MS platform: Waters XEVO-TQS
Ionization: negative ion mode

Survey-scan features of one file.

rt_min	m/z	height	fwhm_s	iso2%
17.23	232.327	6.2e6	76	-
17.23	314.526	5.9e6	87	-
17.28	283.606	1.2e7	206	-
17.28	293.209	9.1e6	134	-
17.28	283.670	7.2e6	266	-
17.28	284.374	6.1e6	237	-
17.32	283.030	2.0e7	290	-
17.32	284.118	6.2e6	274	-
17.36	221.188	5.4e6	69	-
17.41	283.286	2.2e7	256	-
17.41	283.350	2.2e7	248	-
17.41	255.054	2.1e7	316	-
17.41	283.734	6.7e6	227	-
17.41	269.010	4.8e6	345	-
17.45	339.365	9.4e6	303	-
17.45	156.719	6.3e6	24	-
17.50	255.950	5.3e6	221	-
17.50	297.306	4.7e6	116	-
17.54	282.774	1.5e7	271	-
17.54	179.254	9.5e6	253	-
17.54	283.926	5.4e6	269	-
17.54	142.826	4.6e6	69	-
17.58	282.966	2.0e7	290	-
17.58	255.118	2.0e7	329	-
17.58	283.478	1.8e7	261	-
17.58	282.838	1.8e7	250	-
17.63	284.502	6.0e6	161	-
17.63	178.550	5.1e6	134	-
17.67	254.926	1.8e7	345	-
17.67	283.542	1.4e7	245	-
17.67	61.451	5.1e6	124	-
17.67	140.841	4.8e6	87	-
17.67	310.173	4.5e6	55	-
17.67	255.758	4.4e6	37	-
17.72	283.414	2.2e7	274	-
17.72	283.158	2.2e7	263	-
17.72	282.902	1.9e7	274	-
17.72	310.749	9.8e6	335	-
17.72	281.237	7.5e6	69	-
17.72	76.881	5.1e6	150	-
17.76	151.213	4.8e6	213	-
17.80	255.566	9.4e6	303	-
17.80	171.380	5.7e6	306	-
17.85	282.710	1.4e7	242	-
17.85	178.806	9.7e6	271	-
17.85	282.646	5.6e6	200	-
17.85	217.091	5.4e6	124	-
17.85	284.310	5.2e6	129	-
17.85	115.168	4.6e6	37	-
17.89	283.222	2.4e7	266	-
17.89	311.198	1.4e7	237	-
17.89	277.076	4.7e6	245	-
17.94	199.165	8.1e6	97	-
17.94	284.182	6.2e6	240	-
17.94	277.012	5.8e6	124	-
17.94	114.976	4.7e6	400	-
17.98	179.318	8.1e6	221	-
17.98	226.950	5.5e6	242	-
17.98	264.721	4.5e6	90	-
18.02	274.836	6.4e6	206	-
18.02	293.401	6.0e6	332	-
18.02	227.270	5.9e6	221	-
18.02	275.092	5.7e6	195	-
18.02	339.557	5.7e6	366	-
18.02	158.896	5.2e6	42	-
18.02	151.149	4.9e6	145	-
18.02	235.144	4.4e6	32	-
18.07	281.109	8.2e6	53	-
18.07	76.753	6.9e6	16	-
18.07	284.438	5.6e6	213	-
18.07	76.817	4.6e6	32	-
18.07	185.080	4.6e6	116	-
18.11	179.062	1.1e7	282	-
18.11	141.161	4.8e6	58	-
18.16	255.438	1.6e7	298	-
18.16	339.045	1.1e7	329	-
18.16	221.060	6.2e6	166	-
18.16	185.016	5.9e6	298	-
18.16	220.932	5.8e6	227	-
18.16	199.229	5.7e6	253	-
18.16	256.142	5.3e6	298	-
18.16	241.482	4.8e6	148	-
18.20	325.601	6.2e6	290	-
18.20	198.973	5.7e6	234	-
18.24	325.153	1.4e7	406	-
18.24	179.126	1.2e7	285	-
18.24	338.853	1.1e7	282	-
18.24	157.103	9.8e6	311	-
18.24	171.252	7.8e6	95	-
18.24	274.708	5.6e6	292	-
18.24	296.794	4.5e6	198	-
18.29	255.310	2.4e7	282	-
18.29	283.094	2.3e7	266	-
18.29	138.152	5.2e6	61	-
18.29	137.896	4.9e6	119	-
18.29	185.336	4.8e6	42	-
18.33	178.998	1.0e7	314	-
18.33	283.990	5.8e6	203	-
18.33	255.694	4.4e6	300	-
18.37	143.146	6.1e6	295	-
18.37	297.242	5.1e6	261	-
18.42	274.772	6.9e6	321	-
18.42	169.139	6.5e6	140	-
18.42	280.725	5.8e6	132	-
18.42	172.468	4.9e6	18	-
18.42	142.826	4.9e6	203	-
18.42	221.252	4.9e6	45	-
18.46	133.927	1.6e7	121	-
18.46	255.502	1.4e7	245	-
18.46	133.607	1.1e7	100	-
18.46	133.671	1.0e7	124	-
18.51	157.359	6.9e6	132	-
18.51	293.337	6.3e6	356	-
18.51	159.152	5.5e6	29	-
18.55	133.991	2.0e7	121	-
18.55	134.119	1.6e7	155	-
18.59	156.783	7.1e6	253	-
18.59	268.818	5.1e6	253	-
18.64	133.799	1.4e7	142	-
18.64	143.210	6.6e6	171	-
18.64	269.138	5.7e6	408	-
18.64	199.293	5.4e6	274	-
18.64	276.884	5.2e6	119	-
18.68	134.311	1.2e7	129	-
18.68	143.018	6.0e6	171	-
18.68	114.912	6.0e6	208	-
18.68	220.868	4.8e6	177	-
18.73	134.055	1.6e7	126	-
18.73	268.946	6.0e6	271	-
18.73	227.014	5.1e6	298	-
18.73	266.513	4.7e6	34	-
18.73	198.781	4.5e6	163	-
18.77	156.847	8.1e6	324	-
18.77	142.762	4.5e6	155	-
18.81	134.247	1.4e7	129	-
18.81	134.375	9.4e6	50	-
18.81	310.621	7.2e6	353	-
18.81	198.909	5.4e6	292	-
18.81	297.370	5.2e6	140	-
18.81	168.691	4.5e6	174	-
18.86	255.246	2.1e7	348	-
18.86	133.863	1.5e7	137	-
18.86	150.893	5.9e6	182	-
18.86	280.981	5.5e6	221	-
18.86	267.474	5.1e6	61	-
18.86	220.804	4.5e6	121	-
18.90	311.133	1.1e7	337	-
18.90	178.934	1.1e7	248	-
18.90	242.186	5.0e6	71	-
18.90	269.330	4.9e6	290	-
18.90	241.610	4.5e6	61	-
18.95	178.742	1.0e7	258	-
18.95	284.054	6.2e6	253	-
18.99	133.735	1.2e7	137	-
18.99	133.543	8.0e6	87	-
18.99	269.202	5.8e6	216	-
18.99	134.439	5.1e6	45	-
18.99	159.024	4.9e6	16	-
19.03	178.550	4.9e6	187	-
19.03	184.824	4.6e6	145	-
19.08	255.182	2.2e7	319	-
19.08	268.882	6.3e6	269	-
19.08	199.101	6.1e6	416	-
19.08	213.121	5.1e6	137	-
19.08	280.853	4.8e6	71	-
19.12	142.954	6.1e6	221	-
19.12	170.676	5.8e6	285	-
19.12	265.233	5.8e6	429	-
19.12	274.644	5.3e6	327	-
19.12	296.922	5.3e6	348	-
19.12	265.361	5.0e6	253	-
19.12	242.314	4.7e6	82	-
19.17	254.990	2.0e7	321	-
19.17	254.734	1.5e7	287	-
19.17	170.804	7.2e6	95	-
19.17	256.206	5.4e6	256	-
19.17	159.088	5.3e6	58	-
19.17	221.252	5.3e6	137	-
19.17	265.297	4.9e6	155	-
19.17	256.270	4.7e6	132	-
19.21	134.183	1.4e7	142	-
19.21	157.295	8.0e6	250	-
19.21	255.630	5.6e6	308	-
19.21	269.266	5.6e6	82	-
19.21	264.657	5.1e6	68	-
19.21	227.398	4.8e6	113	-
19.21	114.720	4.5e6	45	-
19.25	281.045	6.7e6	266	-
19.25	157.423	6.2e6	142	-
19.25	227.206	6.1e6	224	-
19.25	114.784	5.5e6	277	-
19.25	142.890	5.5e6	116	-
19.25	143.338	4.8e6	134	-
19.25	150.765	4.6e6	74	-
19.30	255.374	1.8e7	300	-
19.30	170.996	9.6e6	184	-
19.30	254.670	9.4e6	253	-
19.30	178.614	7.0e6	306	-
19.30	143.274	6.6e6	285	-
19.30	135.463	5.1e6	343	-
19.30	339.621	4.9e6	140	-
19.30	185.208	4.8e6	161	-
19.34	311.262	1.1e7	345	-
19.34	156.975	8.8e6	200	-
19.34	296.858	6.2e6	269	-
19.34	297.178	6.1e6	271	-
19.34	115.104	5.6e6	97	-
19.34	264.785	5.5e6	174	-
19.38	325.281	1.4e7	324	-
19.38	157.167	8.4e6	150	-
19.38	156.911	7.9e6	298	-
19.38	227.142	7.5e6	269	-
19.38	171.060	7.2e6	200	-
19.38	199.037	5.9e6	308	-
19.38	310.365	5.2e6	84	-
19.38	293.465	4.9e6	79	-
19.38	158.639	4.6e6	45	-
19.43	179.190	1.2e7	219	-
19.43	275.028	6.2e6	221	-
19.47	157.039	9.0e6	295	-
19.47	277.204	5.4e6	29	-
19.47	151.021	5.3e6	234	-
19.47	150.957	5.1e6	229	-
19.47	227.462	5.0e6	40	-
19.47	277.268	4.5e6	37	-
19.52	156.655	6.1e6	263	-
19.52	275.156	6.0e6	171	-
19.52	140.969	5.6e6	132	-
19.52	275.348	4.7e6	16	-
19.56	157.231	8.3e6	295	-
19.56	171.124	7.8e6	324	-
19.56	274.580	4.8e6	61	-
19.56	266.513	4.6e6	34	-
19.60	226.886	5.8e6	229	-
19.60	276.948	5.1e6	119	-
19.60	275.220	4.8e6	219	-
19.60	277.012	4.6e6	263	-
19.65	171.188	7.9e6	132	-
19.65	221.124	6.4e6	100	-
19.65	168.947	6.1e6	306	-
19.65	240.714	4.7e6	282	-
19.69	325.345	1.3e7	340	-
19.69	311.390	9.4e6	348	-
19.69	170.740	6.0e6	82	-
19.69	143.082	5.7e6	290	-
19.69	241.930	4.9e6	37	-
19.74	297.114	5.1e6	285	-
19.74	311.582	4.5e6	76	-
19.78	339.301	1.1e7	87	-
19.78	311.326	9.9e6	258	-
19.78	241.418	7.3e6	71	-
19.78	179.382	6.3e6	271	-
19.78	227.334	6.1e6	240	-
19.78	255.886	5.0e6	148	-
19.78	242.186	5.0e6	58	-
19.78	114.848	4.8e6	145	-
19.78	198.781	4.6e6	58	-
19.82	256.078	5.3e6	213	-
19.87	171.316	6.5e6	232	-
19.91	135.783	1.3e7	303	-
19.91	118.817	5.5e6	277	-
19.96	324.577	5.5e6	303	-
19.96	168.755	4.8e6	256	-
19.96	158.703	4.5e6	97	-
20.00	254.862	1.7e7	321	-
20.00	221.188	6.0e6	269	-
20.00	185.144	5.2e6	282	-
20.00	138.088	4.7e6	37	-
20.00	296.986	4.7e6	277	-
20.00	283.862	4.4e6	55	-
20.04	198.717	4.6e6	69	-
20.04	221.316	4.6e6	82	-
20.09	136.232	8.4e6	279	-
20.09	311.454	6.9e6	129	-
20.09	117.217	5.5e6	161	-
20.09	276.820	4.8e6	142	-
20.09	277.140	4.5e6	277	-
20.13	150.829	4.9e6	113	-
20.13	325.665	4.8e6	71	-
20.18	254.798	1.5e7	319	-
20.18	266.513	4.7e6	76	-
20.22	227.078	5.6e6	343	-
20.22	185.080	5.2e6	174	-
20.22	118.625	5.2e6	66	-
20.26	198.845	5.0e6	319	-
20.31	256.014	5.4e6	311	-
20.31	138.024	4.6e6	95	-
20.39	274.900	6.4e6	345	-
20.39	140.905	5.7e6	227	-
20.44	325.537	6.7e6	445	-
20.44	170.932	6.6e6	34	-
20.48	310.813	9.5e6	332	-
20.48	284.310	5.6e6	124	-
20.48	255.758	4.5e6	55	-
20.48	310.493	4.4e6	113	-
20.53	309.661	5.7e6	240	-
20.53	241.866	4.7e6	105	-
20.53	241.930	4.6e6	40	-
20.53	185.272	4.5e6	116	-
20.57	297.050	5.7e6	292	-
20.57	310.429	5.3e6	182	-
20.57	310.557	5.0e6	387	-
20.61	115.104	4.6e6	66	-
20.66	265.425	5.3e6	103	-
20.70	184.888	5.1e6	211	-
20.70	151.149	4.6e6	45	-
20.79	324.641	8.0e6	121	-
20.79	296.794	5.4e6	90	-
20.83	220.932	4.8e6	116	-
20.83	338.597	4.7e6	119	-
20.88	284.374	4.5e6	61	-
20.97	311.518	5.6e6	427	-
20.97	241.482	5.4e6	161	-
21.01	280.981	4.7e6	32	-
21.05	256.270	5.4e6	42	-
21.05	184.952	4.9e6	316	-
21.10	159.216	4.5e6	40	-
21.14	269.074	6.4e6	47	-
21.14	198.781	4.9e6	21	-
21.19	277.204	5.3e6	32	-
21.23	158.832	5.5e6	192	-
21.27	151.021	4.6e6	34	-
21.32	119.265	4.7e6	129	-
21.36	281.109	5.4e6	58	-
21.40	168.627	4.7e6	132	-
21.45	264.721	5.3e6	119	-
21.54	241.994	4.9e6	111	-
21.58	265.297	4.7e6	195	-
21.58	297.050	4.6e6	37	-
21.58	138.024	4.6e6	47	-
21.67	311.966	4.8e6	18	-
21.76	185.144	4.5e6	71	-
21.84	310.365	5.9e6	155	-
21.89	267.474	5.1e6	229	-
21.89	221.060	5.0e6	211	-
21.93	324.705	1.1e7	353	-
22.06	117.217	5.2e6	153	-
22.11	309.597	4.7e6	229	-
22.28	285.783	4.5e6	47	-
22.33	185.913	5.2e6	116	-
22.37	266.513	4.7e6	137	-
22.50	286.039	4.7e6	37	-
22.55	143.082	4.5e6	32	-
22.59	297.178	4.5e6	76	-
22.63	326.433	4.8e6	34	-
22.77	243.979	4.8e6	21	-
22.85	138.088	4.9e6	16	-
22.85	290.008	4.5e6	71	-
22.90	140.841	4.5e6	361	-
22.99	169.203	5.2e6	419	-
22.99	297.114	4.8e6	42	-
22.99	298.586	4.6e6	32	-
23.16	135.463	4.9e6	84	-
23.56	159.216	5.9e6	50	-
23.60	221.124	4.9e6	53	-
23.69	298.906	5.9e6	97	-
23.69	298.842	4.7e6	124	-
24.22	135.463	4.6e6	45	-
24.35	245.387	4.9e6	29	-
24.70	374.701	4.6e6	61	-
